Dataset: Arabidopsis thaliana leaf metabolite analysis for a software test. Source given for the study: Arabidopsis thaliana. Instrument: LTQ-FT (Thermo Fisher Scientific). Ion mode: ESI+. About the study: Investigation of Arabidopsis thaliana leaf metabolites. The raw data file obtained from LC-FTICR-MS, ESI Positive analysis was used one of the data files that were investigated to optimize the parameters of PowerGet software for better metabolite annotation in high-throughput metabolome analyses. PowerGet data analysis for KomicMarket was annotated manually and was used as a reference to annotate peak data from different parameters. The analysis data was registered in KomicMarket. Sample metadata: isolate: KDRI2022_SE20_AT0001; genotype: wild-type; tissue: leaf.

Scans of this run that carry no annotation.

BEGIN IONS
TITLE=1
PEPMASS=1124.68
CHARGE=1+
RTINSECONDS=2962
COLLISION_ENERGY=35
994.69 5
995.64 7
1038.59 5
1065.61 57
1066.63 100
1105.61 14
1106.62 27
END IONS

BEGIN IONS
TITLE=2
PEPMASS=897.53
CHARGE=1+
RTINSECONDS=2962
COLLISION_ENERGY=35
415.35 5
505.22 68
521.25 5
533.30 53
605.31 100
633.30 34
673.30 7
715.42 4
745.27 5
759.50 4
797.47 10
799.42 7
813.49 26
END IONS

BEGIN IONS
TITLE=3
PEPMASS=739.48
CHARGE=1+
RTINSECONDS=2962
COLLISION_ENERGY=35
412.07 31
431.22 55
457.39 45
459.14 81
461.20 100
474.16 34
597.38 34
626.73 68
627.61 45
641.37 69
651.29 30
681.29 49
693.60 31
721.30 79
END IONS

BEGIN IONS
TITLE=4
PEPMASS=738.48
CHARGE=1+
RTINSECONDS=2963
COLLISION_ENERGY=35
446.41 21
456.50 58
457.39 50
458.85 92
459.48 37
460.77 50
482.30 34
541.62 49
559.03 54
597.35 70
626.53 100
636.33 51
719.41 30
720.41 26
END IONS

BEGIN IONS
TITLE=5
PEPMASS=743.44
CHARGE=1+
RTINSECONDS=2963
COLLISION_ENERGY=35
465.21 24
519.25 100
END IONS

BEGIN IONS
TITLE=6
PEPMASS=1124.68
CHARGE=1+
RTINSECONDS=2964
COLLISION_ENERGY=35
995.63 8
1038.59 4
1065.76 31
1066.65 100
1105.83 8
1106.65 24
END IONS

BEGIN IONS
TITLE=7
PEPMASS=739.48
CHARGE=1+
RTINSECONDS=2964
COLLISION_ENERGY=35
236.34 26
374.16 24
445.60 36
459.21 55
461.48 26
482.46 33
502.40 20
592.61 20
598.47 19
626.43 33
627.48 100
641.31 24
654.47 28
722.06 21
END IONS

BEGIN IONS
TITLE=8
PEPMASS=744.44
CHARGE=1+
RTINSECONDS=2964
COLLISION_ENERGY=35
465.15 26
466.27 22
519.24 72
520.25 100
END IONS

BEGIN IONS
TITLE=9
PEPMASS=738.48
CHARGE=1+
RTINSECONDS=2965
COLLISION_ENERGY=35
395.28 21
429.27 21
431.51 14
456.36 46
457.18 36
458.08 32
458.98 35
482.47 38
500.47 15
597.38 100
624.28 18
626.49 44
679.54 14
720.44 47
END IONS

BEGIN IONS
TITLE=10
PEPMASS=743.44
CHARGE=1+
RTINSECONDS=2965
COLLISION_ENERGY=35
465.18 30
519.30 100
END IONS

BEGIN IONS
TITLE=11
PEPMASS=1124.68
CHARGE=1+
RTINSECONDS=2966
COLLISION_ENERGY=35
995.64 6
1065.59 31
1066.62 100
1096.67 4
1105.69 6
1106.62 27
END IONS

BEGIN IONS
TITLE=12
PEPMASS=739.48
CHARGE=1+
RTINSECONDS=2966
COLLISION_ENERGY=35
414.77 38
431.28 53
456.91 43
457.54 42
458.82 100
461.31 39
474.49 40
475.63 39
500.45 46
615.57 37
627.50 74
641.22 36
693.34 34
720.87 54
END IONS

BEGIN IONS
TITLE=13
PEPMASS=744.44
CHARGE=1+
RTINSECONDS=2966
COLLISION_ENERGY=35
465.21 30
466.29 27
519.24 75
520.21 100
END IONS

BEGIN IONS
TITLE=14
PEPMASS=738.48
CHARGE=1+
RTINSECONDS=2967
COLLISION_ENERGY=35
457.39 100
458.35 26
459.50 41
481.41 26
482.34 26
500.14 24
533.30 23
597.41 90
608.39 43
623.80 24
626.30 24
669.94 19
695.62 21
706.49 25
END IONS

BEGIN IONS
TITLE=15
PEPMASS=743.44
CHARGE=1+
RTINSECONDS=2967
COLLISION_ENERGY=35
465.22 36
519.27 100
END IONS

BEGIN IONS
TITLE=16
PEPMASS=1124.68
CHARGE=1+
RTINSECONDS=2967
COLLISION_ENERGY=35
995.73 6
1066.49 100
1106.62 23
END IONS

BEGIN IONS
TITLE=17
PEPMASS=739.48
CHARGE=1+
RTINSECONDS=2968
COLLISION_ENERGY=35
457.89 35
459.23 42
461.19 100
482.76 41
483.45 31
493.34 44
517.20 34
598.86 33
609.23 34
626.56 64
627.58 37
636.43 38
654.54 34
721.06 71
END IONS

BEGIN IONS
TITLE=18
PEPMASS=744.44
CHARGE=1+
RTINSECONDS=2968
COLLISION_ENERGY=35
465.18 35
466.27 36
519.31 67
520.24 100
END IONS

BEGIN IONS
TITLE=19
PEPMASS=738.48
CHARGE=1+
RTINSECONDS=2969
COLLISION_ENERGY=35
347.73 27
429.11 25
430.16 69
446.42 23
457.24 51
482.56 34
500.38 53
540.92 54
597.42 100
620.16 37
626.44 100
688.61 71
706.26 27
720.56 56
END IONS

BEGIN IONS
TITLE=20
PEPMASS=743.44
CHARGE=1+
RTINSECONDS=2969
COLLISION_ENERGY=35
465.20 49
519.27 100
END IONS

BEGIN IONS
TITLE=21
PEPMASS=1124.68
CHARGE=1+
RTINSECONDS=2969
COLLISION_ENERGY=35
995.54 7
1065.54 46
1066.56 100
1105.65 11
1106.61 24
END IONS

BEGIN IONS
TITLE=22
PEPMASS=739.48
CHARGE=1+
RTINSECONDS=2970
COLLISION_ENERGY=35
456.12 86
457.39 49
459.37 57
461.41 39
483.38 47
500.39 56
511.16 40
513.07 38
563.14 49
592.57 41
609.18 45
627.43 77
681.41 53
721.44 100
END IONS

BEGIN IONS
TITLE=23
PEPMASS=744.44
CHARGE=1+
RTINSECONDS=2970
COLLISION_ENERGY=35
465.16 50
466.18 53
519.35 77
520.25 100
END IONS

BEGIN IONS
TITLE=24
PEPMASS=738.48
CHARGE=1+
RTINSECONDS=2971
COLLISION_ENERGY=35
414.22 45
445.21 42
457.54 74
458.40 63
459.52 61
464.23 31
474.58 44
513.56 35
597.60 100
610.19 31
626.44 80
653.71 46
670.26 54
709.76 32
END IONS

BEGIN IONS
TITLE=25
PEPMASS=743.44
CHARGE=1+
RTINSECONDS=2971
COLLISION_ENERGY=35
465.17 69
519.24 100
END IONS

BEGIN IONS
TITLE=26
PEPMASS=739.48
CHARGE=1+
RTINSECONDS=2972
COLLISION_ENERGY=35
444.32 47
456.56 48
457.43 67
459.14 100
460.40 40
461.45 88
482.44 68
483.30 51
592.49 34
598.52 39
626.58 89
641.43 39
707.34 35
721.64 66
END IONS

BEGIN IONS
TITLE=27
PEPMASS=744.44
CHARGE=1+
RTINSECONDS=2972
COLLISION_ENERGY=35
465.16 79
466.15 68
519.30 77
520.23 100
END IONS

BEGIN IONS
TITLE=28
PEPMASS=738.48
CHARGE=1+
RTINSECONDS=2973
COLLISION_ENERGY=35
456.31 61
457.36 30
458.05 91
459.14 100
460.97 43
526.24 30
561.31 44
597.30 69
611.88 44
623.90 37
638.49 31
640.46 99
720.46 61
721.34 31
END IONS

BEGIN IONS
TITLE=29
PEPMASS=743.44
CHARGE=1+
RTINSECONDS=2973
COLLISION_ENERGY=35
465.28 92
519.22 100
END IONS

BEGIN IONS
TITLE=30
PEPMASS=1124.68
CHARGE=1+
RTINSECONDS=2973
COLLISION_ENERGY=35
994.61 7
995.67 7
1038.58 5
1065.65 85
1066.59 100
1105.63 21
1106.60 26
END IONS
